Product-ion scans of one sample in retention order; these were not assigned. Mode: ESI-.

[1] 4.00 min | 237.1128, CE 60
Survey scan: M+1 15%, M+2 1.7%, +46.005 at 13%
92.3436:999,
81.0329:278,
80.9635:174,
98.7220:174,
92.5609:147,
67.4905:145

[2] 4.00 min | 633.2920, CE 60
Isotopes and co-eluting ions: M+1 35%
61.9869:999,
59.0123:165,
79.9556:165,
80.9635:128,
283.8874:83,
132.9386:82,
182.2320:76,
191.8590:75,
128.0731:74,
178.1409:74

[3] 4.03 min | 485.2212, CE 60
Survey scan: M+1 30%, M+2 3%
79.9558:999,
80.9636:191,
61.9869:188,
96.9586:135

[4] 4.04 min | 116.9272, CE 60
99.9243:999,
116.9271:183,
100.9244:86,
92.3407:21

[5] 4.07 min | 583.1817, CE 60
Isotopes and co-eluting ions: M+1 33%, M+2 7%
61.9868:999,
96.9584:502,
79.9558:480,
59.0123:429,
135.0441:223,
80.9636:215,
119.0493:180,
147.0438:148,
95.9506:118,
187.8149:117

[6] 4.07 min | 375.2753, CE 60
61.9869:999,
79.9558:624,
59.0122:384,
96.9583:220,
80.9636:199,
150.0309:153,
251.0585:131,
285.3233:100,
74.8806:90

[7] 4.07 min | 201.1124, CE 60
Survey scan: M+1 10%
92.3443:999,
139.1114:946,
79.1865:545,
92.3391:496,
77.8191:480,
167.6705:458,
123.5981:451,
104.8909:440,
191.3582:436,
58.3458:403

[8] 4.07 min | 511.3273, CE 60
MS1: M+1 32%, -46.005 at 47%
79.9558:999,
61.9868:918,
80.9636:693,
96.9582:184,
157.9836:175,
308.7796:171,
129.8412:151

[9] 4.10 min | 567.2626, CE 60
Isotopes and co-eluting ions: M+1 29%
96.9585:999,
79.9558:476,
61.9868:159,
95.9507:110,
80.9636:106,
215.7995:28,
120.1608:27,
58.9870:25

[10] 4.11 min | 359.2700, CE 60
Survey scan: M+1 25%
95.0486:999,
80.9636:871,
93.0331:699,
79.9559:623,
303.2977:519,
305.0004:499,
68.0646:485

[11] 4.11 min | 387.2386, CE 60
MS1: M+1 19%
79.9558:999,
80.9636:386,
59.0122:349,
96.9585:234,
61.9868:178,
255.0375:155,
236.7819:155,
234.2291:150,
62.9527:149,
125.1183:146

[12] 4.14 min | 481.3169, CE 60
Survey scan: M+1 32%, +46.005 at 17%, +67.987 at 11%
61.9869:999,
79.9558:539,
80.9637:402,
96.9586:215,
439.1199:121,
57.0330:100

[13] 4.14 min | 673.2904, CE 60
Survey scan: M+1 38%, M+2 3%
80.9636:999,
79.9559:511,
61.9868:261,
111.9192:47,
158.0816:42

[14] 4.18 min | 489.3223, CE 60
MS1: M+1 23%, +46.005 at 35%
61.9868:999,
79.9557:913,
96.9588:731,
443.0937:459,
83.0488:439,
377.6787:426,
88.9091:419,
238.2849:410,
142.0098:388,
146.1605:372

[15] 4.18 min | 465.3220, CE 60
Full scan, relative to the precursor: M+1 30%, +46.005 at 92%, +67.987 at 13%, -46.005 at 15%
61.9869:999,
79.9558:407,
96.9587:205,
80.9636:200,
371.4028:103,
168.1102:91,
50.0312:71

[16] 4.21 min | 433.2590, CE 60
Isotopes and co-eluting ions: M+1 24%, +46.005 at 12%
79.9557:999,
80.9637:837,
61.9868:836,
96.9587:321,
206.1267:195,
140.8794:175,
239.2337:167

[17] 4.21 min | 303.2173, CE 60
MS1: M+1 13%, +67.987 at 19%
79.9558:999,
96.9585:926,
80.9636:826,
59.0121:660,
267.2719:502,
272.0468:450

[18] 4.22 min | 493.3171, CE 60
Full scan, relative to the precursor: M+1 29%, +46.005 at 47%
61.9867:999,
79.9558:286,
116.8634:276,
372.2893:272,
207.0646:247,
131.8227:247

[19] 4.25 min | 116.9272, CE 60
99.9243:999,
116.9271:159,
100.9244:71

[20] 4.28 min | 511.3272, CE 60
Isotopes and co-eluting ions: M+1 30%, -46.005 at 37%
80.9636:999,
96.9586:838,
61.9867:796,
79.9557:752,
467.8922:228,
478.5708:190,
261.2626:189

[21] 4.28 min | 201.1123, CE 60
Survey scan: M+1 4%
99.9984:999,
120.8635:965,
120.0818:855,
61.9870:835,
75.0439:772

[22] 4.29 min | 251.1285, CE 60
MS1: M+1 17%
92.3406:999,
92.3457:859,
183.7299:743,
79.9556:683,
86.0843:659,
90.7202:616,
95.8234:614,
146.5640:613,
56.4193:567

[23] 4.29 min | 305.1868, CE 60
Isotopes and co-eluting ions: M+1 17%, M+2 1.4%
59.0123:999,
92.3455:250,
96.9585:219,
79.9557:183,
284.5523:103,
53.8240:93,
51.7014:92,
52.3174:82

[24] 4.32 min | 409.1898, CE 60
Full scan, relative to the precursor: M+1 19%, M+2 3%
80.9637:999,
79.9558:313,
96.9585:221,
61.9867:56

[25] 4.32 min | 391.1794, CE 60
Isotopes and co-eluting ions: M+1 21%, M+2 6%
80.9637:999,
79.9559:378,
279.1081:26,
287.7900:26,
54.9904:23,
61.9871:23,
140.8312:23,
307.0993:22

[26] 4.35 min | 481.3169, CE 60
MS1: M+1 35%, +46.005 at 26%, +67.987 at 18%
61.9868:999,
79.9558:897,
96.9585:387,
355.9243:282,
122.8468:202

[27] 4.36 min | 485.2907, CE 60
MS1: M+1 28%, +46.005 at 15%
79.9558:999,
96.9585:884,
61.9869:660,
80.9637:145,
340.2753:116,
326.4034:112,
419.2487:109,
196.0282:105

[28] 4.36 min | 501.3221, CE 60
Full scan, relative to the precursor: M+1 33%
61.9869:999,
96.9585:385,
79.9559:347,
126.9750:236,
170.8304:217,
225.2745:214,
54.0394:171

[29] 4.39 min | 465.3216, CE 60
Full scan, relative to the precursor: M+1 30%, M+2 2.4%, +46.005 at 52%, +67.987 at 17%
61.9868:999,
79.9558:467,
78.9573:298,
96.9587:215,
69.0328:215,
298.2645:203,
249.2102:202,
80.9636:201,
83.9068:187,
410.9790:186

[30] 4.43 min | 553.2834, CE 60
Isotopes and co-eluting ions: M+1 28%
96.9586:999,
79.9558:431,
95.9507:219,
61.9868:115,
80.9638:113,
553.2822:24

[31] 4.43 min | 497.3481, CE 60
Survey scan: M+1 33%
61.9867:999,
79.9558:983,
96.9584:871,
80.9636:300,
161.8655:207,
220.2017:193

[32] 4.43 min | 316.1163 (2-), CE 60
96.9586:999,
79.9557:432,
95.9508:223,
92.3435:95,
80.9636:69,
590.2956:52,
187.2869:47,
393.0920:47,
63.3000:42,
94.5809:42

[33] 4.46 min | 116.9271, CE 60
99.9243:999,
116.9271:169,
100.9245:80

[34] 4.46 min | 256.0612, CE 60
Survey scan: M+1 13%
134.0237:999,
92.3429:822,
91.0176:280,
102.2628:178,
103.6588:173,
65.5764:155,
56.4973:130

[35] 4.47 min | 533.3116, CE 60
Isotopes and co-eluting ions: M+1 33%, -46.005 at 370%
96.9586:999,
61.9868:536,
367.4437:268,
477.7694:262,
79.9554:261,
430.8633:250,
109.9194:235,
151.1939:234,
118.0055:220

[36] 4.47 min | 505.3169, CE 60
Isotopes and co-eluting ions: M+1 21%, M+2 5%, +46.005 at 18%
79.9558:999,
80.9636:829,
61.9869:712,
96.9586:617,
458.1728:594,
410.4356:535,
212.8701:512,
356.1184:480,
424.9361:472,
75.0757:467

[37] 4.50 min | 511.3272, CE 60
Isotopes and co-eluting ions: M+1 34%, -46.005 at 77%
61.9867:999,
96.9584:865,
79.9558:518,
224.1762:230,
55.0319:197

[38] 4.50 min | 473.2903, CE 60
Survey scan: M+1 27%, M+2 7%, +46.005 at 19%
96.9585:999,
79.9558:212,
73.0280:147,
61.9868:142,
401.8499:112,
113.0202:97,
80.9639:95,
185.2404:92

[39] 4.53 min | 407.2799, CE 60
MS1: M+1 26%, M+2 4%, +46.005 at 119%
80.9636:999,
407.2779:608,
79.9556:101,
92.3412:71,
100.7296:43,
94.3679:41,
93.3472:40,
70.2056:38,
113.2146:37,
75.5565:36

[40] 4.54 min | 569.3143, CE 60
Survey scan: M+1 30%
96.9585:999,
61.9870:252,
79.9557:245,
80.9636:135,
83.0486:37,
520.9876:27,
557.2700:22,
95.9507:22,
338.9289:21,
114.0904:21

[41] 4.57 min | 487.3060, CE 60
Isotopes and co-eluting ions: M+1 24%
96.9587:999,
79.9557:420,
61.9868:274,
80.9635:261,
487.3062:155,
59.0122:103,
57.0329:97,
58.0041:67,
143.1015:63,
71.0486:55

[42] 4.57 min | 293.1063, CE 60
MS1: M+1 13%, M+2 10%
96.9587:999,
79.9559:139

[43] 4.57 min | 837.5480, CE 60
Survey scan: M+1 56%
237.8890:999,
112.8649:929,
387.1979:829,
85.9706:801,
61.9869:800,
392.0994:797,
246.7188:793

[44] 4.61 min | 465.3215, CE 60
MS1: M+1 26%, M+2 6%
61.9868:999,
96.9585:910,
57.0329:595,
465.3237:525,
79.9558:328,
83.0486:242,
69.0330:197,
80.9638:188,
78.9573:184,
338.8856:166

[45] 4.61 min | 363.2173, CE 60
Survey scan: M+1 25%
57.0330:999,
317.2131:700,
363.2166:682,
259.1709:310,
109.0644:262,
107.0489:240,
79.9558:230,
245.1552:208,
354.2314:194,
80.9635:193

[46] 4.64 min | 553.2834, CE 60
96.9585:999,
79.9559:340,
61.9868:327,
95.9506:173,
407.2795:162,
80.9634:58,
462.1990:48,
103.9187:46,
332.0440:40

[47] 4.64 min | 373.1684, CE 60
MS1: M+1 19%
80.9636:999,
79.9559:363,
313.8756:61,
96.9589:58,
323.8836:45,
111.1462:44,
320.2226:44,
57.0572:39

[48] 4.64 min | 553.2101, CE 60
96.9586:999,
61.9868:348,
79.9558:327,
95.9507:139,
103.9187:70,
407.2802:68,
80.9638:66,
179.8331:33,
166.9606:32,
72.9872:29

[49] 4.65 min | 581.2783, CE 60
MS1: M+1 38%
96.9587:999,
79.9558:439,
61.9868:342,
95.9508:86,
80.9638:82,
520.9743:74,
362.6535:71,
508.1672:68,
332.0534:64,
438.4432:63

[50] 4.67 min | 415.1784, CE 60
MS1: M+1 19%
80.9636:999,
79.9558:946,
96.9586:919,
61.9868:200,
215.9982:183,
146.9609:171,
169.0258:155,
107.1295:155

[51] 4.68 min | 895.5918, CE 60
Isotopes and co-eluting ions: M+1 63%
808.0242:999,
677.3726:874,
275.1245:741,
65.9217:693,
62.9336:665,
65.0474:626

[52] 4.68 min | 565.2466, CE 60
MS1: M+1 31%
79.9558:999,
96.9585:579,
95.9508:417,
83.0487:242,
163.0055:88,
61.9869:88,
378.0760:61,
80.9637:46,
104.9775:44

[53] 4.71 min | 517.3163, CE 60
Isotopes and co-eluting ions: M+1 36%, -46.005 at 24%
96.9587:999,
181.0449:873,
61.9869:857,
245.8855:757,
86.8993:734,
175.0286:732,
116.0614:691

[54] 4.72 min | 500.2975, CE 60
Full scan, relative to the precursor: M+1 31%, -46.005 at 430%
61.9869:999,
96.9585:34,
471.1067:27,
149.0656:20

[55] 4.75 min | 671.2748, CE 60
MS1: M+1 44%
80.9637:999,
79.9556:116,
530.9119:31,
608.4534:31,
540.1609:31,
153.0422:31,
613.2413:30,
141.8398:30,
82.8661:30,
191.8986:28

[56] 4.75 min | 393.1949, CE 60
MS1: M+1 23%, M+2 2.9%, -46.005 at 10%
80.9636:999,
79.9558:633,
96.9584:50,
123.0002:45,
107.8496:38,
375.7191:38,
216.8707:37,
61.9870:37,
69.9923:31

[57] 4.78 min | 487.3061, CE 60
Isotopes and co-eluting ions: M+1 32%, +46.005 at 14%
96.9585:999,
79.9555:123,
61.9867:120,
445.8669:89,
250.9476:88,
83.9039:69

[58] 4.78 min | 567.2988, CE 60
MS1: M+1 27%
79.9559:999,
96.9585:912,
95.9507:162,
61.9867:158,
80.9635:89,
102.0759:78,
393.0520:76

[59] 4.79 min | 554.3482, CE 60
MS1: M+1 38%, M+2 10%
96.9585:999,
61.9868:688,
79.9557:545,
119.0486:400,
95.9507:157,
164.8774:129,
343.1386:111,
180.0653:109,
456.5119:107

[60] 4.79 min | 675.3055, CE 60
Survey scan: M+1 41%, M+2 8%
80.9636:999,
632.9169:700,
550.2045:611,
520.9028:598

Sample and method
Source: Rattus norvegicus
Acquired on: Thermo Q Exactive Orbitrap
Time: 2 weeks
Health: CCl4-induced liver fibrosis
Treatment: Rhododendron molle extract
Dose: 0.315 g/kg body weight
Material: feces
Sample: sample source: RM
Study: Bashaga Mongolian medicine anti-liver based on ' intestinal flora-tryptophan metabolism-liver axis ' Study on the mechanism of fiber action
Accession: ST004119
